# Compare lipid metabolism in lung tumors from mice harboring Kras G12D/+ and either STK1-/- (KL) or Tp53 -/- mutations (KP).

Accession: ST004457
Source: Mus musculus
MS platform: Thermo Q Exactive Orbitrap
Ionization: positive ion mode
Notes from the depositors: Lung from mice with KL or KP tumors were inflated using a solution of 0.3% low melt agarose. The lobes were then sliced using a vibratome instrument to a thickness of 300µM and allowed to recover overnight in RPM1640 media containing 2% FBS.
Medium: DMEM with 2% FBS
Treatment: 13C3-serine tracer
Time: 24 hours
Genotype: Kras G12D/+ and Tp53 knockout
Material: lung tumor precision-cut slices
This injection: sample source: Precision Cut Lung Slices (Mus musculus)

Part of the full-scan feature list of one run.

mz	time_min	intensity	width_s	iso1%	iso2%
740.640	13.92	5.3e5	17	-	-
599.503	13.93	8.9e5	27	-	-
893.732	13.94	2.6e6	17	-	-
894.737	13.94	2.5e6	17	-	-
776.653	13.94	2.4e6	8	50	21
891.727	13.94	1.3e6	16	-	-
876.645	13.94	1.3e6	6	50	-
670.610	13.94	1.2e6	6	-	-
800.653	13.94	1.2e6	8	50	-
672.616	13.94	5.0e5	4	-	-
914.793	13.95	9.3e5	15	72	-
693.658	13.95	7.8e5	7	-	-
714.603	13.95	7.6e5	10	-	-
971.764	13.95	6.2e5	13	85	-
688.587	13.96	4.2e6	6	48	13
684.650	13.96	1.1e6	6	44	-
1646.370	13.96	9.2e5	5	116	100
692.654	13.97	1.3e6	7	-	-
1624.388	13.97	7.9e5	5	145	81
632.634	13.98	5.0e6	6	53	34
859.794	13.98	1.4e6	21	-	-
928.775	13.98	9.5e5	14	54	-
933.831	13.98	8.7e5	19	-	-
940.855	13.98	8.5e5	22	-	-
968.753	13.98	7.5e5	16	-	-
760.621	13.98	7.0e5	6	60	-
948.742	13.98	6.8e5	12	-	-
671.561	13.98	6.6e5	6	-	-
524.475	13.98	5.7e5	15	-	-
832.621	13.98	5.2e5	5	-	-
651.649	13.99	2.0e6	4	49	24
850.654	13.99	1.3e6	6	59	-
728.634	13.99	1.2e6	16	61	-
651.532	13.99	1.1e6	6	48	-
978.774	13.99	6.1e5	6	-	-
943.864	13.99	5.7e5	20	50	-
664.588	14.00	4.2e6	6	53	11
951.820	14.00	3.3e6	27	-	-
650.645	14.00	2.5e6	4	-	-
615.580	14.00	9.0e5	7	40	-
934.835	14.00	8.8e5	9	-	-
852.684	14.00	7.7e5	19	-	-
918.694	14.01	4.4e6	7	67	19
858.790	14.01	2.5e6	26	-	-
938.847	14.01	1.1e6	23	-	-
630.597	14.01	7.1e5	6	-	-
910.871	14.01	5.9e5	22	-	-
860.798	14.01	5.6e5	14	-	-
969.757	14.01	5.5e5	7	-	-
773.653	14.02	4.4e6	6	44	15
820.701	14.02	2.5e6	5	68	-
939.850	14.02	1.5e6	21	-	-
636.558	14.02	1.3e6	5	43	-
660.629	14.02	1.2e6	6	49	-
614.576	14.02	1.0e6	5	-	-
626.572	14.02	9.3e5	7	55	-
642.618	14.02	8.0e5	7	59	-
784.622	14.02	7.9e5	13	80	-
942.860	14.02	6.7e5	7	-	-
852.646	14.02	6.4e5	11	-	-
856.678	14.02	5.2e5	5	-	-
610.613	14.03	5.6e5	4	64	-
802.669	14.03	2.0e6	9	-	-
860.695	14.03	1.2e6	5	51	-
935.838	14.03	1.2e6	9	-	-
1650.376	14.03	5.4e5	6	59	-
813.684	14.04	5.3e6	24	-	-
799.669	14.05	6.8e5	5	59	-
1652.376	14.05	6.7e5	8	-	-
654.639	14.05	6.7e5	7	-	-
894.694	14.06	2.9e6	9	59	30
803.673	14.06	9.4e5	9	38	-
622.577	14.06	8.1e5	5	-	-
829.714	14.07	8.9e5	7	61	52
1653.379	14.08	6.3e5	6	67	68
838.631	14.09	7.1e5	8	76	-
678.566	14.09	6.8e5	9	54	-
853.655	14.10	2.3e6	7	50	-
523.472	14.10	1.7e6	19	-	-
1656.408	14.10	1.1e6	6	109	81
937.842	14.11	1.6e6	18	-	-
718.640	14.11	1.4e6	14	-	-
874.653	14.12	2.1e6	67	-	-
935.788	14.12	5.0e5	5	-	-
863.697	14.13	3.0e6	10	-	-
1004.789	14.13	7.9e5	6	-	-
1246.032	14.13	5.4e5	6	-	-
644.595	14.14	2.6e6	5	51	16
586.591	14.14	9.3e5	4	36	-
580.602	14.15	6.4e5	5	-	-
872.637	14.15	5.3e5	31	-	-
880.677	14.15	5.3e5	8	80	-
890.722	14.16	1.8e6	11	-	-
864.700	14.16	1.6e6	9	40	-
801.695	14.17	1.2e6	13	48	-
941.857	14.17	9.8e5	14	-	-
886.858	14.17	5.8e5	15	64	-
876.683	14.17	5.4e5	13	-	-
932.830	14.17	6.1e5	28	-	-
664.587	14.18	3.9e6	7	50	11
970.785	14.18	3.0e6	27	-	-
884.829	14.18	1.3e6	13	-	-
647.561	14.18	1.0e6	5	-	-
941.742	14.18	9.2e5	19	-	-
930.759	14.18	6.6e5	16	-	-
1270.235	14.18	6.6e5	6	92	-
906.259	14.19	2.1e6	5	78	66
932.767	14.19	1.4e6	31	-	-
654.666	14.20	2.3e6	10	-	-
636.655	14.20	1.7e6	6	-	-
819.666	14.20	1.7e6	9	32	-
677.654	14.20	1.7e6	6	48	-
936.841	14.20	9.3e5	26	-	-
1292.216	14.20	6.8e5	5	80	66
1303.294	14.20	5.6e5	5	115	94
721.590	14.20	5.3e5	15	-	-
657.679	14.21	2.8e6	6	-	-
971.789	14.21	2.5e6	25	-	-
557.541	14.21	1.1e6	6	-	-
835.793	14.21	8.1e5	24	-	-
1325.277	14.21	7.2e5	4	98	45
622.577	14.23	3.7e6	6	40	-
1318.232	14.23	3.1e6	5	101	59
818.663	14.23	3.1e6	10	-	-
570.545	14.23	2.7e6	6	39	-
553.519	14.23	1.8e6	6	37	-
828.683	14.23	9.3e5	12	-	-
1296.250	14.24	3.4e6	5	102	53
612.607	14.24	2.0e6	6	51	17
707.677	14.24	1.9e6	7	47	17
686.584	14.24	1.6e6	6	57	-
933.769	14.24	9.7e5	15	-	-
810.638	14.24	6.3e5	5	-	-
1504.368	14.24	5.2e5	4	-	-
787.762	14.24	9.5e5	13	-	-
789.768	14.24	6.8e5	13	-	-
587.540	14.24	6.0e5	8	-	-
1575.362	14.25	5.4e5	12	114	108
828.744	14.26	6.9e5	15	-	-
802.632	14.27	4.1e6	9	46	19
775.722	14.27	3.9e6	16	-	-
773.715	14.27	3.2e6	19	-	-
781.742	14.27	2.0e6	17	37	-
778.731	14.27	1.9e6	19	-	-
652.659	14.27	1.5e6	6	-	-
653.663	14.27	1.4e6	6	-	-
582.544	14.27	6.5e5	11	-	-
836.695	14.28	2.3e6	7	76	83
786.758	14.28	6.5e5	13	-	-
952.796	14.28	6.5e5	13	86	-
794.705	14.29	9.5e5	10	34	-
882.791	14.29	8.5e5	28	-	-
597.545	14.30	1.9e6	5	37	-
790.692	14.30	9.8e5	15	66	-
782.761	14.30	8.8e5	20	53	100
845.682	14.31	4.1e6	16	-	-
774.718	14.31	2.1e6	18	-	-
858.737	14.31	1.8e6	5	46	-
940.738	14.31	1.3e6	19	-	-
783.748	14.31	1.1e6	15	77	83
775.660	14.31	6.0e5	21	-	-
882.830	14.32	4.9e6	23	49	-
927.741	14.32	4.8e6	18	68	24
777.728	14.32	3.6e6	16	-	-
619.527	14.32	3.5e6	6	39	-
849.737	14.32	3.2e6	10	62	-
779.735	14.32	3.0e6	15	51	-
776.725	14.32	2.2e6	19	-	-
943.748	14.32	2.0e6	18	-	-
979.842	14.32	2.0e6	23	80	40
834.790	14.32	1.6e6	19	-	-
852.747	14.32	1.6e6	12	-	-
848.672	14.32	1.5e6	11	-	-
875.656	14.32	1.4e6	65	-	-
857.764	14.32	9.9e5	7	-	-
964.807	14.32	6.5e5	16	67	-
828.648	14.33	2.6e6	7	-	-
853.751	14.33	2.1e6	12	75	64
793.701	14.33	2.1e6	8	-	-
848.734	14.33	2.0e6	10	-	-
852.684	14.33	1.4e6	9	66	-
771.648	14.33	7.3e5	17	-	-
807.717	14.33	6.9e5	19	57	-
859.771	14.33	6.2e5	9	-	-
704.582	14.34	1.7e6	6	41	-
943.715	14.34	1.5e6	19	-	-
911.817	14.34	7.0e5	20	-	-
845.662	14.34	6.2e5	12	-	-
628.551	14.35	3.0e6	6	-	-
1225.138	14.35	5.9e5	6	112	-
509.493	14.35	5.3e5	15	-	-
847.731	14.36	3.0e6	10	-	-
851.744	14.36	2.8e6	12	-	-
829.651	14.36	1.5e6	8	40	-
672.577	14.36	1.1e6	15	-	-
849.676	14.36	9.4e5	10	-	-
606.619	14.36	7.1e5	12	-	-
1132.044	14.36	6.2e5	3	-	-
699.650	14.36	5.1e5	50	-	-
808.660	14.36	5.1e5	12	-	-
